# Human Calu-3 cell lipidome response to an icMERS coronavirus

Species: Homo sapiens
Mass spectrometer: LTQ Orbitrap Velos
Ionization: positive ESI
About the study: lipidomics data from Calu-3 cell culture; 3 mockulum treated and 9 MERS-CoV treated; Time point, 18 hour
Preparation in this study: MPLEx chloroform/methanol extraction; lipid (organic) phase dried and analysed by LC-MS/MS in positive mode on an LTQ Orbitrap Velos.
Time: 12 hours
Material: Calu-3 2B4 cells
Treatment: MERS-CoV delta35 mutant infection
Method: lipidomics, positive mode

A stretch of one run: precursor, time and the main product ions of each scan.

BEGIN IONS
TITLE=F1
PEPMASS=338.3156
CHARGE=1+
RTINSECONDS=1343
96.962 17
151.164 14
168.156 13
200.122 9
226.285 11
240.260 19
254.215 21
264.259 14
268.055 13
278.330 23
279.327 12
280.335 12
296.325 12
302.312 32
306.227 8
311.324 9
320.387 100
321.371 82
END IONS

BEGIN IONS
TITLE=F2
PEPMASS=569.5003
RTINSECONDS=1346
180.945 19
269.076 18
302.246 33
320.268 19
341.141 21
430.921 51
465.315 37
469.421 23
483.342 48
484.246 24
485.209 23
509.421 25
511.433 24
524.454 24
527.327 24
551.417 100
552.445 65
553.479 54
END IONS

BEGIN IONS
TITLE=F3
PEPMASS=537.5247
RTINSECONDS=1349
251.223 2
252.261 3
268.213 51
269.203 100
270.217 57
477.388 3
504.123 3
505.107 2
519.382 6
520.230 8
521.268 3
END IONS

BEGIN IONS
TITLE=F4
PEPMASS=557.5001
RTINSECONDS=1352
290.333 21
373.220 9
425.025 10
439.268 8
460.481 11
483.217 11
484.320 10
487.523 9
494.528 11
497.377 27
499.403 23
500.507 26
513.443 9
515.275 13
522.505 17
539.470 53
540.508 100
541.515 20
END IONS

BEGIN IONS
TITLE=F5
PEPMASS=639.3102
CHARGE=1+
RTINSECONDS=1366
337.024 3
338.027 2
339.028 2
393.086 4
394.090 8
395.091 7
470.118 2
471.123 2
526.183 15
527.186 30
582.245 23
583.248 100
639.311 15
END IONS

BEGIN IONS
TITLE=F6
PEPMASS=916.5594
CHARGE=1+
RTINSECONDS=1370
337.024 2
393.086 7
525.180 22
581.242 100
637.305 31
END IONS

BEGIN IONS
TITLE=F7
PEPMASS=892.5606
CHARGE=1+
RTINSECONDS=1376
256.263 12
393.086 6
525.180 22
581.242 100
637.305 32
END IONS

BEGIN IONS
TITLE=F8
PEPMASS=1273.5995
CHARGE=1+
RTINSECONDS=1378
469.269 3
525.212 13
581.294 38
637.341 100
END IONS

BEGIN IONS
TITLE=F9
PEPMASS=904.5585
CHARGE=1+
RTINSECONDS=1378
268.262 3
337.023 2
393.086 6
525.180 21
581.242 100
637.305 31
END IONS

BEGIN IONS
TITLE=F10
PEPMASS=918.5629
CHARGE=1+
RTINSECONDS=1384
246.230 2
264.240 2
337.021 2
393.087 8
394.089 4
525.181 11
526.183 24
527.186 14
581.243 40
582.245 100
583.248 83
637.304 11
638.308 32
639.311 31
END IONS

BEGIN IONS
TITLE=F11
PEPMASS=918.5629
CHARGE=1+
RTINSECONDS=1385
280.231 7
281.237 6
582.378 3
637.393 32
638.397 95
639.354 100
END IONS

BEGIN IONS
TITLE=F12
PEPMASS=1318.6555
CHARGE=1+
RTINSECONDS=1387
309.282 11
419.319 24
681.438 19
774.158 24
921.649 7
978.698 24
999.235 29
1000.251 100
1030.900 5
1259.598 14
1282.981 12
1297.282 19
1302.012 20
END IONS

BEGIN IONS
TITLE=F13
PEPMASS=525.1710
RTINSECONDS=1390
141.070 3
227.048 4
239.047 27
240.051 3
283.110 3
295.110 4
337.025 16
393.088 5
413.056 9
469.119 100
470.122 21
END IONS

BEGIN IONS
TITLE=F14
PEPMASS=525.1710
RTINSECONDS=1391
469.472 100
END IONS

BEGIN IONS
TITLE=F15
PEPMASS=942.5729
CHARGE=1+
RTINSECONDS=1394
337.023 2
393.086 6
525.180 24
581.242 100
637.305 30
END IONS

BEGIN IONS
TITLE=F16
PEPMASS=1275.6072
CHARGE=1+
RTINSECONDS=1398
469.119 2
470.227 2
525.238 15
526.155 16
527.150 6
581.241 31
582.285 42
583.293 21
637.324 66
638.310 100
639.319 64
640.018 2
END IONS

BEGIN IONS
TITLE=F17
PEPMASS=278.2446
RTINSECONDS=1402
128.087 1
137.165 2
149.081 1
154.074 1
156.129 1
163.155 3
165.073 2
166.161 2
177.079 3
182.207 1
194.212 1
196.124 2
219.192 2
222.248 2
243.228 20
260.236 8
261.270 51
278.248 100
END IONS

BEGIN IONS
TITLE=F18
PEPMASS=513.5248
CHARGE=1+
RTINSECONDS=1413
97.047 2
256.263 50
257.267 100
258.270 48
437.755 2
END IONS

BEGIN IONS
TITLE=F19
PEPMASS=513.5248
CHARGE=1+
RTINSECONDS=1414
256.273 53
257.250 100
258.246 53
END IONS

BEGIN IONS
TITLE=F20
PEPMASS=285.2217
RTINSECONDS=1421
123.002 89
147.008 34
155.020 16
169.125 19
183.119 15
187.209 7
189.134 20
197.186 48
201.136 8
211.186 33
213.101 25
225.192 94
226.161 8
229.142 11
243.198 70
244.211 9
267.236 100
268.218 36
END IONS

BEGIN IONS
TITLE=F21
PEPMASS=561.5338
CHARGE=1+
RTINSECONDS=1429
236.213 3
256.280 15
271.331 6
289.315 11
294.335 9
306.227 100
334.237 3
420.381 3
433.767 15
461.398 4
487.543 3
503.436 6
520.265 4
543.426 25
544.482 17
545.574 5
551.965 3
553.203 3
END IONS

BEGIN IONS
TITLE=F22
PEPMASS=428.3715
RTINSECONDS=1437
267.207 4
269.240 1
270.194 1
309.303 2
318.874 4
341.113 5
359.011 1
369.261 33
370.282 8
410.304 2
411.383 3
428.378 100
END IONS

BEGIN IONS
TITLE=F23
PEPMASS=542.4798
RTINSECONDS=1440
241.226 8
400.411 9
407.376 20
415.406 11
457.217 34
458.193 10
479.438 50
482.314 11
484.202 21
486.296 13
495.438 13
497.401 27
499.168 27
507.412 34
524.416 59
525.404 100
526.254 23
528.204 9
END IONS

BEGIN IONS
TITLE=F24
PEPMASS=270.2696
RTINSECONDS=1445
217.265 7
234.296 5
235.253 16
252.266 19
253.241 100
END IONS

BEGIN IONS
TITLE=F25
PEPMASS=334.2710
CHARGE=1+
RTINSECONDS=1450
304.261 100
334.271 20
END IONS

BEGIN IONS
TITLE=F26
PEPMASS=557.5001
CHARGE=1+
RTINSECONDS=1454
226.286 8
290.300 89
293.198 9
323.836 9
358.240 11
473.416 12
475.451 13
494.378 9
497.386 16
499.040 26
514.391 8
515.255 8
521.349 21
522.440 13
539.472 67
540.553 100
548.819 66
549.492 15
END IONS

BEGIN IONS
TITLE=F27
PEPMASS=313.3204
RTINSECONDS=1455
97.123 4
109.103 6
169.036 5
201.125 4
215.232 4
229.041 8
239.168 19
241.147 4
253.153 5
255.169 10
257.286 8
267.236 7
271.152 4
281.303 13
285.229 6
295.255 100
296.290 12
297.249 4
END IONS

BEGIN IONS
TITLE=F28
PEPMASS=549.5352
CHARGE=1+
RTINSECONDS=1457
164.963 2
184.041 12
265.314 2
268.238 50
282.300 100
283.230 2
294.353 2
465.450 3
489.470 3
531.488 10
532.445 68
END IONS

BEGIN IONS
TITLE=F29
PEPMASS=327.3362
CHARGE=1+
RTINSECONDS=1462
165.117 6
175.009 7
177.017 6
197.180 6
209.078 15
229.084 6
233.091 5
249.264 9
250.973 100
255.273 9
267.221 15
268.291 6
271.224 13
281.228 5
282.285 25
297.302 5
309.343 56
310.353 18
END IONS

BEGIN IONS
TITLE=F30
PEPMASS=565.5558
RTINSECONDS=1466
266.215 3
282.279 55
283.271 100
284.258 52
END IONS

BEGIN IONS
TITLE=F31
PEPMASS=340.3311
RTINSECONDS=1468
95.085 33
97.871 13
105.070 13
109.099 16
111.118 18
128.954 34
165.904 13
184.052 13
186.023 26
199.848 14
263.060 14
267.268 44
298.308 19
312.326 100
END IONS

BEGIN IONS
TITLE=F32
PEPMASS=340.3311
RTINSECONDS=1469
95.107 23
151.120 11
171.948 11
200.064 12
250.010 12
265.260 10
267.183 41
280.218 27
283.159 16
284.218 12
285.287 26
291.318 16
295.301 22
296.792 10
298.269 27
312.277 100
322.366 54
323.288 38
END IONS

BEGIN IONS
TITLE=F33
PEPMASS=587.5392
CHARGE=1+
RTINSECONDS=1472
282.290 48
283.108 8
289.249 14
306.257 100
311.327 6
370.196 6
391.357 5
446.268 21
447.226 25
489.383 8
502.251 12
513.252 6
527.307 13
528.482 5
529.564 12
543.419 7
569.422 41
570.453 28
END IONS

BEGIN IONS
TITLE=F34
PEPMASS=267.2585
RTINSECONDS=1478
95.066 6
96.109 7
98.067 6
109.078 6
110.137 5
111.150 8
112.024 5
123.108 4
136.112 5
138.047 5
150.140 6
151.142 6
152.137 5
153.113 4
163.183 5
247.243 10
248.222 35
249.210 100
END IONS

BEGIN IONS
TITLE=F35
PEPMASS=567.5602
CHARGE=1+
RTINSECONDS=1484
267.267 3
282.258 20
283.251 67
284.277 100
285.274 65
286.308 21
423.341 5
426.745 7
435.474 3
477.491 4
495.420 13
507.462 7
521.471 2
549.494 21
550.476 5
END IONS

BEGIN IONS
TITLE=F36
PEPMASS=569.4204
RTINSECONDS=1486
215.238 9
288.306 100
307.218 5
311.373 18
327.303 5
383.171 6
424.330 5
428.652 29
429.374 14
481.554 9
483.364 6
496.749 6
509.418 21
510.779 5
533.475 11
539.989 5
551.520 45
552.630 9
END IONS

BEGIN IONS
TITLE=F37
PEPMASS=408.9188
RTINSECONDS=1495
154.130 15
203.256 15
269.202 17
282.321 16
287.248 15
321.258 15
345.307 29
346.249 61
348.258 97
349.304 73
350.413 14
363.373 23
364.341 19
366.336 21
367.342 16
373.443 17
390.400 100
392.377 36
END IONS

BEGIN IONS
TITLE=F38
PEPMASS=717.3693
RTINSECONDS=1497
184.023 20
435.402 23
436.336 100
499.440 20
576.673 36
585.595 25
601.429 36
618.548 23
643.645 34
654.681 18
657.536 46
658.559 48
659.405 35
665.602 18
689.906 31
699.371 90
700.630 84
708.908 25
END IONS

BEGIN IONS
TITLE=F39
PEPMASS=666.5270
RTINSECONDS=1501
184.078 4
282.311 6
327.210 5
381.352 3
383.354 4
384.196 33
385.178 35
387.383 4
525.900 100
606.000 3
606.749 3
609.470 3
610.528 4
622.323 3
647.761 7
648.562 9
649.455 8
658.274 5
END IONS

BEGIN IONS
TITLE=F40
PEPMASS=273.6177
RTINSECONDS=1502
82.985 7
135.117 10
138.094 6
189.125 12
196.080 8
201.186 7
209.104 7
216.015 5
217.061 6
227.220 6
231.124 8
232.169 11
241.178 11
242.087 6
245.078 7
255.226 38
256.201 44
257.155 100
END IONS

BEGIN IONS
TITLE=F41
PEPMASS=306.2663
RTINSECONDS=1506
135.047 2
163.164 2
179.170 3
191.228 3
193.176 2
205.248 5
212.245 2
224.232 2
250.252 2
271.247 33
288.303 6
289.264 100
END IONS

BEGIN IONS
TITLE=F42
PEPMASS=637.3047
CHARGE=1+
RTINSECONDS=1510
337.023 5
393.086 14
469.117 4
525.179 37
581.242 100
637.305 13
END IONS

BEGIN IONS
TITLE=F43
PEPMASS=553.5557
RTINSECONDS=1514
266.219 3
270.253 29
271.241 51
272.251 25
282.254 49
283.245 100
284.247 57
END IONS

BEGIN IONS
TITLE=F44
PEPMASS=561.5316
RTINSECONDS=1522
245.181 7
263.263 10
280.268 64
282.318 30
292.254 64
443.447 3
451.320 4
474.524 4
500.523 4
501.537 10
502.468 3
503.471 5
516.626 5
526.667 26
527.617 7
543.672 28
544.577 100
545.618 9
END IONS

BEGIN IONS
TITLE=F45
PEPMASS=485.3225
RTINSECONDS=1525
255.077 34
263.209 41
280.205 40
313.222 25
329.222 31
345.219 100
346.068 33
353.217 25
365.219 25
413.299 26
425.310 83
429.225 32
439.281 35
467.354 93
468.324 73
469.307 49
476.930 32
END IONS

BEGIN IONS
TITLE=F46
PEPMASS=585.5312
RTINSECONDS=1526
219.015 3
304.369 20
339.685 3
373.373 4
396.409 3
412.425 2
444.334 7
445.202 9
450.271 9
450.976 6
457.225 3
488.320 7
525.461 4
526.499 3
558.390 3
567.671 5
568.447 21
585.540 100
END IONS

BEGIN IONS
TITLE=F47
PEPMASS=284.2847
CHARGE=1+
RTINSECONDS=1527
165.088 2
179.129 2
200.225 2
214.229 2
228.221 3
247.265 6
248.261 10
249.243 47
266.292 20
267.261 100
END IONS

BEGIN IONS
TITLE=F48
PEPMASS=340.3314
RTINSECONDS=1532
138.141 4
186.020 3
196.994 4
209.051 3
248.306 6
253.213 3
266.249 8
269.157 100
270.207 3
276.194 4
287.153 25
298.280 9
305.225 4
310.385 6
312.335 9
322.288 58
323.239 87
324.170 8
END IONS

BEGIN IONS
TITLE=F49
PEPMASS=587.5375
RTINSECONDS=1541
282.340 18
297.268 14
306.314 100
312.298 13
440.509 13
441.380 14
447.479 23
489.367 17
499.704 22
503.259 16
527.381 14
530.450 14
531.341 58
543.525 16
545.511 26
555.488 13
569.566 93
570.503 53
END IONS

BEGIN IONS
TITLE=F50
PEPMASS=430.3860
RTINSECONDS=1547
311.271 100
312.266 12
318.951 2
320.902 4
412.317 2
END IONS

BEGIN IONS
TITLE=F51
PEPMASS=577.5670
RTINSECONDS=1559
247.215 5
295.284 6
296.295 89
308.351 22
360.307 10
492.387 6
503.585 6
517.498 9
518.945 6
519.567 7
533.625 5
541.954 7
542.657 9
543.630 5
559.596 100
560.653 64
561.627 12
569.176 19
END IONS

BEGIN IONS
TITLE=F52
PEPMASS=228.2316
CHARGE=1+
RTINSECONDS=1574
128.080 5
128.985 4
175.127 31
193.119 88
210.168 33
211.132 100
END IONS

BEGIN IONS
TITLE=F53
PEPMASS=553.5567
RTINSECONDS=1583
270.290 43
271.261 63
272.250 16
282.353 40
283.283 100
284.316 46
413.314 3
468.350 5
469.296 8
481.462 4
491.158 2
493.321 4
495.379 4
496.217 2
503.393 2
517.447 2
535.433 13
536.506 7
END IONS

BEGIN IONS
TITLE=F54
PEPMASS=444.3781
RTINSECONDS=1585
113.964 12
132.033 11
139.087 13
176.128 12
176.992 100
227.138 14
247.897 11
290.109 12
296.231 12
311.297 19
348.215 13
374.134 15
END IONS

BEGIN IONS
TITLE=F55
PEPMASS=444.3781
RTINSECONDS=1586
176.916 46
313.276 17
325.232 12
327.281 13
341.076 10
345.878 9
354.782 9
356.314 9
359.662 17
360.265 13
367.424 12
381.292 16
384.362 14
398.444 9
399.377 37
426.413 59
427.279 100
429.148 60
END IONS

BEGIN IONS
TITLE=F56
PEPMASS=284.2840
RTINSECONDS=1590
157.090 2
214.205 3
247.239 6
248.287 5
249.252 51
266.236 12
267.249 100
END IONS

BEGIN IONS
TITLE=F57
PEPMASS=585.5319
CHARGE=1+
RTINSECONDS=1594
256.047 6
304.254 9
315.084 7
365.321 5
391.288 5
431.415 6
453.287 6
480.323 6
525.072 13
526.161 9
527.683 12
528.489 8
539.489 4
550.418 7
551.295 6
567.423 27
568.490 29
585.540 100
END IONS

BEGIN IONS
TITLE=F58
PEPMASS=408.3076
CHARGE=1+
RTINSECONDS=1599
220.100 12
221.123 59
222.127 23
248.130 3
249.081 21
250.123 63
266.141 36
326.305 9
327.245 8
348.228 18
349.265 7
353.285 3
362.303 56
363.234 100
366.276 3
390.352 33
391.348 30
406.346 26
END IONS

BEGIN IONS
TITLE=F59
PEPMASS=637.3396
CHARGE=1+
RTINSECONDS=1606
165.031 14
229.099 3
241.062 7
297.125 13
353.187 100
393.086 4
525.155 6
525.222 24
581.204 10
581.284 93
637.341 100
END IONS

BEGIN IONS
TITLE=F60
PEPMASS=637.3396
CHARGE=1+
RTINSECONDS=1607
353.238 10
525.288 5
581.352 100
END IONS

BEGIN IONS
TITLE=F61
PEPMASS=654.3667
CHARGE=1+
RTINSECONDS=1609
194.969 4
283.194 5
316.317 9
317.325 7
373.278 5
412.294 9
510.449 5
511.448 9
512.427 5
515.073 7
569.233 26
593.257 14
594.277 7
596.535 9
599.421 4
610.442 5
636.374 19
637.418 100
END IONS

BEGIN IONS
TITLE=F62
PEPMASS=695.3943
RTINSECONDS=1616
121.915 5
122.969 5
128.953 9
152.107 5
202.034 6
202.818 5
276.926 6
288.742 6
380.063 6
398.742 6
445.158 5
581.280 16
637.340 100
695.396 46
END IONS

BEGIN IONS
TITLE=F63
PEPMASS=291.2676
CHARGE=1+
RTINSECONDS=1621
81.015 8
95.043 11
109.054 8
121.010 7
123.112 11
135.146 5
137.048 7
149.104 7
151.047 7
161.028 5
163.111 6
175.073 5
177.116 11
179.219 6
191.168 7
193.235 5
221.260 5
273.256 100
END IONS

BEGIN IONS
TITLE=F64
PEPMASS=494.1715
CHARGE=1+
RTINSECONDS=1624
183.975 4
304.233 8
376.424 4
408.978 5
413.379 5
421.465 6
422.477 7
431.388 6
433.681 5
434.515 8
436.263 5
439.284 4
449.548 14
450.530 8
467.956 6
475.582 39
476.456 100
477.375 17
END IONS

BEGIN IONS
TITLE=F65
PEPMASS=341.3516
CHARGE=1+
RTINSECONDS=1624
95.949 8
101.889 7
102.126 8
128.953 100
135.038 9
184.207 7
234.917 13
271.282 19
324.986 81
325.986 28
END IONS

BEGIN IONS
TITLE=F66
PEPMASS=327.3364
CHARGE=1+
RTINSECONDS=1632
174.913 22
215.195 6
239.230 7
243.223 16
250.975 76
252.177 14
253.181 7
255.240 21
267.062 8
268.316 10
281.295 13
283.259 7
292.332 9
296.243 9
300.332 7
309.294 100
310.300 60
311.291 8
END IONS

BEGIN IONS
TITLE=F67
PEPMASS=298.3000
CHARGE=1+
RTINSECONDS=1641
185.154 2
228.263 3
242.235 3
261.246 4
262.225 2
263.240 46
280.245 8
281.256 100
END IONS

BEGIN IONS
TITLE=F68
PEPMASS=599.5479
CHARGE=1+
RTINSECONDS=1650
296.161 23
318.212 14
353.332 12
379.095 11
511.457 15
514.164 30
515.296 18
536.663 11
539.418 30
540.204 18
541.369 14
556.368 14
557.347 15
567.785 12
569.034 13
581.431 36
582.425 100
591.044 25
END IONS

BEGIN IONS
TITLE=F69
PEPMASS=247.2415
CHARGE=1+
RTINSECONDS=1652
81.115 17
95.059 22
107.036 7
109.116 12
121.007 38
123.025 11
124.078 4
135.051 100
137.121 20
149.070 97
151.005 22
163.090 59
165.064 26
177.110 39
191.140 42
205.219 17
219.116 13
229.221 5
END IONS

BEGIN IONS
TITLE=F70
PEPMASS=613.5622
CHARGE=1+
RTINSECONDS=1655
356.151 26
357.027 21
358.147 28
460.460 12
470.511 13
475.351 20
488.029 13
501.771 10
502.515 43
528.261 22
529.250 24
553.504 10
555.347 10
568.381 12
595.538 15
596.555 100
597.529 12
605.453 12
END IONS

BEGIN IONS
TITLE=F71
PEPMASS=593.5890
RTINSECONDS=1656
279.310 4
280.323 3
296.263 68
297.310 99
298.276 60
376.372 6
468.449 4
508.293 3
509.203 6
510.447 100
511.307 4
531.617 3
533.330 7
536.056 4
551.497 3
575.519 43
576.522 14
577.298 3
END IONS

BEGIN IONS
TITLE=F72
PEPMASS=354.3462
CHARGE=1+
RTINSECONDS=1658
83.101 5
103.062 100
175.060 55
193.221 10
213.193 10
264.279 8
266.993 25
269.147 13
270.276 5
273.028 6
282.281 6
285.145 9
294.230 6
295.272 13
297.148 7
304.191 7
319.286 7
337.397 59
END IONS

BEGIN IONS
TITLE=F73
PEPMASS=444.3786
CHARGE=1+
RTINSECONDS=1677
179.106 7
180.179 7
300.370 48
311.385 19
325.262 7
326.254 8
341.116 8
359.954 35
363.049 10
381.363 14
384.303 20
399.226 38
401.144 14
408.342 11
409.196 9
426.385 81
427.311 49
429.170 100
END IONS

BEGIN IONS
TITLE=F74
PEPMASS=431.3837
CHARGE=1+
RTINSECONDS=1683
98.984 100
128.953 8
149.045 10
160.909 4
208.953 24
210.949 7
240.953 4
297.921 4
303.251 5
312.298 20
329.098 4
341.017 8
342.022 4
343.015 31
344.014 5
359.030 4
360.030 4
361.024 24
END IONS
